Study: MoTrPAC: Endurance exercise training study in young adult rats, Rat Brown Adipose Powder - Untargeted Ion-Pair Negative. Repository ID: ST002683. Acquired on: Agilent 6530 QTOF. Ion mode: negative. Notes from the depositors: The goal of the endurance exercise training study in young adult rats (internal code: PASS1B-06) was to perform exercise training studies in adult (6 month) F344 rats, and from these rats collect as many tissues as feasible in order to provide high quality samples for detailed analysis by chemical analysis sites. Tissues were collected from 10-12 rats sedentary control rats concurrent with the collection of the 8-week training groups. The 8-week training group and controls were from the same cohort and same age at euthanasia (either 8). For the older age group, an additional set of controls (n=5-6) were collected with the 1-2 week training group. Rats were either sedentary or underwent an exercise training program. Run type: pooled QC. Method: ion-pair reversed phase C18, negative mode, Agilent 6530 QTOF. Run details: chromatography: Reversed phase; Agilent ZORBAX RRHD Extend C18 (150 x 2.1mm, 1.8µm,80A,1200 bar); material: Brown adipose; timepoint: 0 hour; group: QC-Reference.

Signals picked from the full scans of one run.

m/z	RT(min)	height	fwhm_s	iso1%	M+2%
369.000	13.20	1.8e3	9	-	-
415.010	13.20	1.7e3	26	-	-
613.027	13.22	4.9e3	65	-	-
671.039	13.22	4.4e3	35	-	-
535.019	13.22	3.8e3	56	-	-
527.022	13.22	3.6e3	21	-	-
483.013	13.22	3.3e3	37	-	-
823.046	13.22	2.9e3	19	-	-
805.045	13.22	2.6e3	22	-	-
616.036	13.22	2.2e3	31	-	-
431.014	13.22	2.1e3	17	-	-
586.022	13.22	2.0e3	18	-	-
885.063	13.22	1.9e3	46	-	-
383.014	13.22	1.8e3	11	-	-
572.027	13.22	1.6e3	20	-	-
551.029	13.24	5.3e3	34	-	-
617.030	13.24	3.8e3	24	-	-
717.047	13.24	3.5e3	19	-	-
509.016	13.24	3.2e3	41	-	-
507.023	13.24	2.9e3	26	-	-
435.010	13.24	2.5e3	17	-	-
479.014	13.24	2.4e3	32	-	-
742.041	13.24	2.3e3	21	-	-
532.025	13.24	2.2e3	38	-	-
813.043	13.24	2.0e3	23	-	-
538.019	13.24	2.0e3	24	-	-
698.057	13.24	2.0e3	6	-	-
855.042	13.24	1.7e3	11	-	-
417.006	13.24	1.7e3	13	-	-
645.031	13.25	5.3e3	48	-	-
589.032	13.25	4.2e3	59	-	-
567.019	13.25	4.1e3	34	46	-
679.037	13.25	3.9e3	21	-	-
511.017	13.25	3.6e3	24	-	-
525.026	13.25	3.3e3	40	-	-
827.048	13.25	2.5e3	19	-	-
678.045	13.25	2.2e3	8	-	-
826.028	13.25	2.1e3	18	-	-
425.009	13.25	2.0e3	14	-	-
859.063	13.25	1.8e3	13	-	-
863.063	13.25	1.8e3	13	-	-
579.031	13.27	5.1e3	34	-	-
649.031	13.27	4.9e3	57	-	-
725.037	13.27	3.6e3	20	-	-
635.037	13.27	3.5e3	40	-	-
501.019	13.27	3.4e3	13	-	-
628.036	13.27	2.9e3	54	-	-
656.053	13.27	2.9e3	28	-	-
453.009	13.27	2.7e3	39	-	-
610.037	13.27	2.5e3	41	-	-
606.033	13.27	2.5e3	25	-	-
592.033	13.27	2.3e3	43	-	-
514.019	13.27	2.2e3	21	-	-
356.997	13.27	2.0e3	21	-	-
413.004	13.27	1.9e3	14	-	-
887.060	13.27	1.7e3	33	-	-
581.025	13.28	5.1e3	59	-	-
597.030	13.28	5.0e3	23	-	-
599.028	13.28	4.3e3	26	-	-
517.014	13.28	4.2e3	8	-	-
547.018	13.28	4.0e3	30	-	-
533.017	13.28	3.8e3	29	-	-
605.032	13.28	3.6e3	28	-	-
701.040	13.28	3.5e3	40	-	-
499.020	13.28	3.3e3	45	-	-
465.014	13.28	3.0e3	36	-	-
809.048	13.28	2.9e3	43	-	-
477.011	13.28	2.7e3	28	-	-
564.030	13.28	2.4e3	43	-	-
161.914	13.28	2.4e3	35	-	-
403.009	13.28	2.2e3	27	-	-
612.032	13.28	2.2e3	24	-	-
604.031	13.28	2.2e3	33	-	-
768.053	13.28	1.8e3	19	-	-
443.007	13.28	1.8e3	14	-	-
812.013	13.28	1.7e3	12	-	-
374.996	13.28	1.7e3	9	-	-
637.032	13.30	4.6e3	45	-	-
571.023	13.30	3.8e3	16	-	-
513.020	13.30	3.4e3	19	-	-
640.037	13.30	2.5e3	29	-	-
391.003	13.30	2.4e3	8	-	-
825.045	13.30	2.4e3	21	-	-
654.043	13.30	2.3e3	26	-	-
447.010	13.30	1.9e3	23	-	-
427.005	13.30	1.8e3	23	-	-
733.044	13.32	4.1e3	28	-	-
529.019	13.32	3.7e3	27	-	-
815.055	13.32	2.8e3	46	-	-
841.053	13.32	2.3e3	44	-	-
580.032	13.32	2.1e3	16	-	-
399.001	13.32	2.0e3	28	-	-
421.011	13.32	1.9e3	20	-	-
863.056	13.32	1.8e3	7	-	-
391.000	13.32	1.7e3	8	-	-
577.031	13.33	4.3e3	48	-	-
531.018	13.33	3.9e3	25	-	-
467.017	13.33	3.1e3	45	-	-
497.240	13.33	2.9e3	4	-	-
608.030	13.33	2.6e3	11	-	-
602.029	13.33	2.5e3	31	-	-
358.198	13.33	1.9e3	25	-	-
548.021	13.33	1.9e3	12	-	-
601.324	13.33	1.8e3	6	-	-
875.055	13.33	1.8e3	22	-	-
679.041	13.35	5.0e3	27	-	-
603.032	13.35	4.6e3	50	-	-
703.046	13.35	4.4e3	16	-	-
673.039	13.35	4.2e3	54	-	-
493.016	13.35	3.6e3	20	-	-
471.008	13.35	3.0e3	20	-	-
781.050	13.35	2.9e3	60	-	-
475.008	13.35	2.5e3	18	-	-
570.028	13.35	2.3e3	17	-	-
833.054	13.35	2.3e3	22	70	-
516.021	13.35	2.0e3	11	-	-
534.023	13.35	1.8e3	16	-	-
895.066	13.35	1.8e3	26	-	-
848.057	13.35	1.7e3	24	-	-
698.103	13.35	1.7e3	10	-	-
746.036	13.35	1.6e3	28	-	-
583.030	13.37	5.4e3	48	-	-
663.031	13.37	5.2e3	38	-	-
693.033	13.37	4.9e3	8	-	-
661.038	13.37	4.6e3	29	-	-
577.021	13.37	4.3e3	30	-	-
711.038	13.37	4.3e3	53	72	-
687.034	13.37	4.2e3	33	-	-
719.044	13.37	4.1e3	32	59	108
621.034	13.37	4.0e3	51	58	-
739.041	13.37	4.0e3	55	-	-
653.040	13.37	3.9e3	41	-	-
559.027	13.37	3.8e3	57	-	-
573.023	13.37	3.7e3	18	-	-
761.044	13.37	3.7e3	58	-	-
541.021	13.37	3.7e3	21	-	-
797.054	13.37	3.2e3	42	-	-
590.033	13.37	2.2e3	30	-	-
851.050	13.37	2.1e3	19	-	-
881.061	13.37	1.9e3	9	-	-
524.014	13.37	1.7e3	18	-	-
641.032	13.38	4.7e3	50	65	106
599.024	13.38	4.6e3	26	-	-
591.032	13.38	4.4e3	52	-	-
605.018	13.38	4.4e3	30	-	-
609.030	13.38	4.3e3	67	-	-
749.049	13.38	4.1e3	53	-	-
575.029	13.38	4.1e3	55	-	-
769.048	13.38	3.6e3	54	-	-
799.048	13.38	3.2e3	26	-	-
626.035	13.38	3.1e3	48	-	-
837.052	13.38	3.0e3	44	-	-
646.034	13.38	2.8e3	48	-	-
550.023	13.38	2.5e3	37	-	-
718.051	13.38	2.2e3	34	-	-
572.030	13.38	1.7e3	7	-	-
611.033	13.40	5.2e3	22	-	-
551.020	13.40	4.6e3	19	41	-
723.041	13.40	4.0e3	58	-	-
563.021	13.40	4.0e3	24	-	-
585.028	13.40	3.8e3	36	-	-
757.040	13.40	3.7e3	35	-	-
401.164	13.40	3.7e3	4	-	-
497.016	13.40	3.2e3	27	-	-
807.052	13.40	3.1e3	46	-	-
797.047	13.40	2.7e3	11	-	-
469.006	13.40	2.7e3	9	-	-
499.011	13.40	2.6e3	25	-	-
831.057	13.40	2.5e3	53	-	-
594.034	13.40	2.4e3	25	-	-
865.054	13.40	2.3e3	44	-	-
680.035	13.40	2.1e3	7	-	-
853.058	13.40	2.0e3	32	-	-
536.022	13.40	1.9e3	8	-	-
425.005	13.40	1.9e3	7	-	-
782.053	13.40	1.8e3	17	-	-
417.001	13.40	1.8e3	10	-	-
814.062	13.40	1.7e3	10	-	-
569.026	13.42	5.7e3	53	-	-
555.017	13.42	5.5e3	53	-	-
615.032	13.42	5.4e3	37	-	-
707.038	13.42	5.0e3	48	-	-
709.039	13.42	4.7e3	42	-	-
691.038	13.42	4.7e3	57	-	-
697.036	13.42	4.6e3	32	50	96
617.024	13.42	4.6e3	18	50	-
655.035	13.42	4.5e3	18	-	-
743.041	13.42	4.4e3	45	61	-
693.038	13.42	4.4e3	44	-	-
565.029	13.42	4.2e3	41	-	-
705.040	13.42	4.1e3	55	-	-
735.046	13.42	3.7e3	33	-	-
717.038	13.42	3.7e3	35	-	-
803.046	13.42	3.4e3	38	62	100
817.048	13.42	3.2e3	31	-	-
826.039	13.42	2.4e3	6	-	-
738.044	13.42	2.2e3	14	-	-
636.034	13.42	2.1e3	19	-	-
829.065	13.42	2.1e3	11	-	-
654.043	13.42	2.1e3	32	-	-
867.061	13.42	1.8e3	24	-	-
879.063	13.42	1.7e3	16	-	-
587.020	13.43	6.3e3	40	44	-
677.035	13.43	5.2e3	45	-	-
449.150	13.43	4.7e3	4	-	-
669.032	13.43	4.7e3	65	-	-
759.041	13.43	4.5e3	51	-	-
685.043	13.43	4.0e3	39	-	-
455.009	13.43	3.1e3	19	-	-
596.033	13.43	3.0e3	38	-	-
513.013	13.43	2.8e3	11	-	-
582.028	13.43	2.5e3	10	-	-
776.055	13.43	2.1e3	12	-	-
871.061	13.43	2.0e3	31	-	-
538.022	13.43	1.9e3	6	-	-
665.039	13.45	5.4e3	26	55	-
675.037	13.45	4.9e3	46	-	-
695.034	13.45	4.7e3	47	-	-
523.015	13.45	4.3e3	38	-	-
458.240	13.45	4.1e3	5	-	-
773.046	13.45	4.1e3	51	-	-
767.047	13.45	3.3e3	59	75	-
517.016	13.45	3.3e3	20	-	-
541.012	13.45	3.2e3	27	-	-
598.034	13.45	2.7e3	44	-	-
672.046	13.45	2.7e3	48	-	-
668.044	13.45	2.7e3	12	-	-
825.061	13.45	2.6e3	23	-	-
861.055	13.45	2.4e3	30	-	-
529.065	13.45	2.3e3	4	-	-
877.060	13.45	2.1e3	39	-	-
562.037	13.45	2.0e3	8	-	-
461.012	13.45	1.9e3	15	-	-
780.058	13.45	1.8e3	7	-	-
599.262	13.47	6.4e3	5	-	-
555.354	13.47	5.5e3	5	30	-
633.032	13.47	5.5e3	48	-	-
629.033	13.47	4.9e3	43	-	-
659.036	13.47	4.7e3	54	-	-
715.041	13.47	4.5e3	43	-	-
657.037	13.47	4.2e3	57	-	-
703.038	13.47	4.0e3	27	-	-
791.045	13.47	3.8e3	47	-	-
737.045	13.47	3.7e3	22	-	-
684.240	13.47	3.5e3	5	-	-
614.030	13.47	3.4e3	47	-	-
801.047	13.47	3.2e3	44	-	-
491.010	13.47	3.1e3	48	-	-
813.055	13.47	2.8e3	32	-	-
662.041	13.47	2.7e3	40	-	-
823.053	13.47	2.5e3	17	-	-
769.217	13.47	2.3e3	4	-	-
704.057	13.47	2.2e3	7	-	-
782.066	13.47	2.1e3	7	-	-
854.194	13.47	2.1e3	4	-	-
451.000	13.47	2.1e3	17	-	-
750.051	13.47	2.0e3	28	-	-
778.052	13.47	2.0e3	16	-	-
939.169	13.47	2.0e3	4	-	-
585.329	13.47	2.0e3	4	-	-
796.056	13.47	1.9e3	19	-	-
601.028	13.48	6.5e3	47	-	-
651.032	13.48	5.9e3	47	-	-
631.026	13.48	4.7e3	51	-	-
731.039	13.48	3.6e3	51	-	-
793.051	13.48	3.3e3	37	-	-
785.048	13.48	3.2e3	36	-	-
682.035	13.48	3.2e3	28	-	-
463.010	13.48	2.7e3	38	-	-
748.051	13.48	2.7e3	52	-	-
638.033	13.48	2.6e3	27	-	-
702.046	13.48	2.4e3	29	-	-
538.015	13.48	2.3e3	12	-	-
855.055	13.48	2.3e3	28	-	-
750.058	13.48	2.2e3	32	-	-
764.054	13.48	2.1e3	48	-	-
857.056	13.48	1.9e3	32	-	-
362.230	13.48	1.7e3	8	-	-
683.034	13.50	5.1e3	35	-	-
647.035	13.50	4.9e3	52	58	-
701.034	13.50	4.6e3	29	-	-
765.044	13.50	4.0e3	46	-	-
575.021	13.50	3.6e3	18	-	-
658.042	13.50	3.1e3	50	-	-
656.041	13.50	3.0e3	12	-	-
690.041	13.50	3.0e3	23	-	-
620.037	13.50	2.8e3	16	-	-
608.036	13.50	2.7e3	11	-	-
799.057	13.50	2.7e3	14	75	-
624.032	13.50	2.6e3	29	-	-
821.048	13.50	2.5e3	53	-	-
843.051	13.50	2.2e3	56	76	-
758.045	13.50	2.0e3	19	-	-
790.050	13.50	2.0e3	12	-	-
443.004	13.50	1.9e3	12	-	-
892.210	13.50	1.8e3	8	-	-
425.001	13.50	1.8e3	9	-	-
645.028	13.52	5.4e3	19	-	-
733.035	13.52	4.2e3	22	53	-
585.020	13.52	4.1e3	25	-	-
745.039	13.52	4.0e3	52	69	-
771.047	13.52	3.8e3	37	-	-
753.042	13.52	3.5e3	38	69	-
616.030	13.52	3.4e3	16	-	-
779.046	13.52	3.3e3	53	-	-
660.042	13.52	3.2e3	51	-	-
674.043	13.52	3.2e3	41	-	-
819.055	13.52	2.9e3	33	-	-
716.046	13.52	2.5e3	32	-	-
461.005	13.52	2.5e3	16	-	-
839.055	13.52	2.3e3	47	-	-
352.245	13.52	2.0e3	77	-	-
824.056	13.52	1.8e3	51	-	-
879.052	13.52	1.8e3	15	-	-
810.068	13.52	1.7e3	8	-	-
741.042	13.53	4.6e3	63	-	-
655.024	13.53	4.1e3	21	-	-
775.049	13.53	3.4e3	39	56	103
706.045	13.53	3.3e3	43	-	-
688.045	13.53	2.8e3	33	-	-
652.032	13.53	2.8e3	34	-	-
686.044	13.53	2.7e3	24	-	-
714.041	13.53	2.7e3	26	-	-
835.053	13.53	2.7e3	49	-	-
698.054	13.53	2.6e3	6	-	-
829.049	13.53	2.6e3	42	-	-
640.043	13.53	2.5e3	8	-	-
738.053	13.53	2.5e3	21	-	-
849.064	13.53	2.2e3	30	-	-
770.055	13.53	2.2e3	38	-	-
562.024	13.53	2.0e3	15	-	-
449.008	13.53	1.9e3	18	-	-
619.027	13.55	5.9e3	49	-	-
727.035	13.55	4.8e3	56	-	-
611.025	13.55	4.7e3	18	-	-
733.042	13.55	4.2e3	13	52	-
661.033	13.55	4.1e3	21	-	-
763.042	13.55	3.5e3	59	-	-
553.011	13.55	3.4e3	17	-	-
653.029	13.55	3.3e3	13	-	-
811.050	13.55	3.0e3	49	-	-
785.054	13.55	2.9e3	20	-	-
680.040	13.55	2.9e3	25	-	-
464.301	13.55	2.9e3	5	-	-
694.044	13.55	2.9e3	39	-	-
810.055	13.55	2.2e3	48	-	-
527.297	13.55	2.2e3	4	-	-
851.059	13.55	2.1e3	29	-	-
566.028	13.55	1.9e3	9	-	-
725.040	13.57	4.4e3	41	-	-
689.039	13.57	4.1e3	49	-	-
755.046	13.57	4.0e3	54	-	-
783.058	13.57	3.6e3	38	-	-
696.039	13.57	3.1e3	48	-	-
710.046	13.57	3.0e3	41	-	-
811.058	13.57	2.8e3	27	-	-
676.041	13.57	2.7e3	47	-	-
670.040	13.57	2.6e3	53	-	-
525.013	13.57	2.5e3	10	-	-
869.062	13.57	2.3e3	64	-	-
564.024	13.57	2.0e3	12	-	-
485.008	13.57	1.9e3	20	-	-
681.031	13.58	4.2e3	35	-	-
751.046	13.58	3.6e3	43	-	-
571.015	13.58	3.4e3	16	-	-
632.029	13.58	3.0e3	43	-	-
515.012	13.58	2.4e3	18	-	-
600.028	13.58	2.4e3	18	-	-
416.277	13.58	2.2e3	11	-	-
511.013	13.58	2.0e3	13	-	-
1039.230	13.58	1.9e3	22	-	-
550.012	13.58	1.8e3	20	-	-
822.058	13.58	1.8e3	23	-	-
1160.679	13.58	1.7e3	11	-	-
586.030	13.58	1.7e3	5	-	-
787.051	13.60	4.4e3	41	56	87
729.040	13.60	4.2e3	51	69	-
532.111	13.60	3.4e3	5	-	-
757.046	13.60	3.4e3	34	70	-
510.130	13.60	3.1e3	4	-	-
644.034	13.60	3.0e3	19	-	-
742.049	13.60	3.0e3	28	-	-
678.042	13.60	2.9e3	34	-	-
311.222	13.60	2.9e3	8	-	-
630.033	13.60	2.6e3	21	-	-
730.054	13.60	2.5e3	14	-	-
632.034	13.60	2.4e3	12	-	-
471.004	13.60	2.1e3	11	-	-
445.006	13.60	1.8e3	12	-	-
747.044	13.62	4.2e3	44	-	-
607.026	13.62	3.0e3	7	-	-
513.008	13.62	2.9e3	12	-	-
650.031	13.62	2.8e3	35	-	-
818.060	13.62	2.6e3	26	-	-
720.051	13.62	2.5e3	10	-	-
774.052	13.62	2.3e3	30	-	-
686.042	13.62	2.2e3	21	-	-
792.053	13.62	2.2e3	45	-	-
784.057	13.62	2.1e3	22	-	-
768.063	13.62	2.0e3	8	-	-
